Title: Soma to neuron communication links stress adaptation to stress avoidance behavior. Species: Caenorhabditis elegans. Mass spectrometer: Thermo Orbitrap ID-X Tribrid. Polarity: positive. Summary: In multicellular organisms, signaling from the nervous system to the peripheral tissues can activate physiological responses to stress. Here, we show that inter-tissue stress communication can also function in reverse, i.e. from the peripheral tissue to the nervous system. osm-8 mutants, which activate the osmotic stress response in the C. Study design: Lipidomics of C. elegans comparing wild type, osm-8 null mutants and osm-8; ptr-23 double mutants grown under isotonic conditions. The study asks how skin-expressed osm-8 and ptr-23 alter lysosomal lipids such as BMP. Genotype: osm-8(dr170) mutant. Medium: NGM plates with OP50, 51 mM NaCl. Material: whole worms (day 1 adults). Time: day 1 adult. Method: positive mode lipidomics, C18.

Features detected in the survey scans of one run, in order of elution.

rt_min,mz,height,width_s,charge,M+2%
2.02,528.2718,1.4e5,6,-,-
2.04,291.2529,8.6e5,15,1,-
2.04,334.1780,3.3e5,12,-,-
2.04,308.2795,3.1e5,15,-,-
2.04,352.3056,2.6e5,17,-,-
2.04,616.3604,2.5e5,23,1,-
2.04,506.3230,2.2e5,12,1,-
2.04,281.1655,1.8e5,6,-,-
2.04,357.2610,1.5e5,17,-,-
2.04,398.3627,1.2e5,38,-,-
2.04,255.2317,1.1e5,18,-,-
2.07,395.0997,4.2e5,18,-,-
2.07,313.2362,2.5e5,21,-,-
2.07,279.1483,2.1e5,8,-,-
2.07,399.2096,9.6e4,18,-,-
2.09,301.1289,1.5e5,9,-,-
2.12,666.3767,3.0e5,23,1,-
2.12,303.1929,1.1e5,20,-,-
2.14,426.2617,2.2e5,6,-,-
2.14,798.3906,1.5e5,8,-,-
2.14,682.3712,1.4e5,20,-,-
2.14,736.4187,1.3e5,14,-,-
2.14,292.2244,1.2e5,11,-,-
2.14,265.1437,1.0e5,85,-,-
2.17,452.2771,5.0e5,8,1,-
2.17,279.1493,2.8e5,9,-,-
2.17,301.1298,1.9e5,9,-,-
2.17,630.4785,1.8e5,14,-,-
2.17,331.2478,1.4e5,14,-,-
2.17,421.2328,1.3e5,8,-,-
2.17,486.3553,1.1e5,12,-,-
2.17,648.3868,9.7e4,12,-,-
2.19,399.2504,1.0e6,12,1,5
2.19,502.2925,6.3e5,9,-,-
2.19,377.1270,2.0e5,17,-,-
2.19,397.0951,1.6e5,20,-,-
2.19,366.2637,1.6e5,15,-,-
2.19,338.2324,1.4e5,20,-,-
2.19,270.2790,1.0e5,12,-,-
2.22,332.3311,3.9e5,11,1,-
2.22,258.2427,2.3e5,15,-,-
2.22,586.4524,1.7e5,15,-,-
2.22,386.3265,1.4e5,23,-,-
2.27,295.2631,4.0e5,15,1,-
2.27,542.4261,2.9e5,17,1,-
2.27,692.3918,2.6e5,20,1,-
2.27,391.3205,2.6e5,23,-,-
2.27,408.2227,2.1e5,408,-,-
2.27,634.3704,1.5e5,6,-,-
2.27,343.1738,9.8e4,116,-,-
2.29,498.3999,4.0e5,15,1,-
2.29,351.2892,2.3e5,64,-,-
2.29,351.2527,2.2e5,23,-,-
2.29,294.1911,1.5e5,61,-,-
2.29,326.2689,1.3e5,26,-,-
2.29,636.3862,1.3e5,18,-,-
2.29,1040.6261,1.0e5,17,-,-
2.32,318.1910,8.1e5,499,-,-
2.32,440.2770,4.8e5,8,-,-
2.32,454.3737,4.4e5,18,1,-
2.32,598.3819,1.6e5,9,-,-
2.32,520.8167,1.5e5,32,2,-
2.32,605.3897,1.3e5,46,-,-
2.32,399.1992,1.2e5,84,-,-
2.32,299.2580,1.2e5,21,-,-
2.32,730.4284,1.0e5,18,-,-
2.32,459.2200,1.0e5,114,-,-
2.35,452.2769,2.6e5,8,-,-
2.35,424.3420,1.6e5,9,-,-
2.35,353.1570,1.2e5,117,-,-
2.35,444.2590,1.0e5,73,-,-
2.37,502.2923,8.7e5,8,1,-
2.37,300.3260,2.9e5,12,-,-
2.37,706.4078,2.8e5,17,1,-
2.37,466.3010,1.5e5,81,-,-
2.37,739.9715,1.4e5,32,2,-
2.40,410.3475,5.1e5,17,1,-
2.40,642.3766,3.8e5,23,1,-
2.40,504.3056,1.3e5,8,-,-
2.40,369.1884,1.2e5,119,-,-
2.40,593.3642,1.2e5,18,-,-
2.40,566.3190,1.2e5,37,-,-
2.42,349.2948,4.9e5,18,1,-
2.42,682.4076,3.5e5,23,1,-
2.42,674.4022,3.0e5,14,1,-
2.42,371.2767,2.0e5,14,-,-
2.42,490.3011,1.6e5,90,-,-
2.42,534.3273,1.4e5,84,-,-
2.42,415.3028,1.4e5,12,-,-
2.42,400.3056,1.1e5,47,-,-
2.42,444.3316,1.0e5,112,-,-
2.45,337.2736,3.4e5,15,1,-
2.45,513.8088,3.1e5,8,2,-
2.45,500.2749,2.7e5,6,-,-
2.45,655.8998,2.1e5,27,-,-
2.45,1026.6105,2.0e5,8,-,-
2.45,360.2744,1.0e5,38,-,-
2.45,342.2274,9.8e4,59,-,-
2.45,428.2640,9.6e4,35,-,-
2.47,362.2173,9.4e5,496,1,-
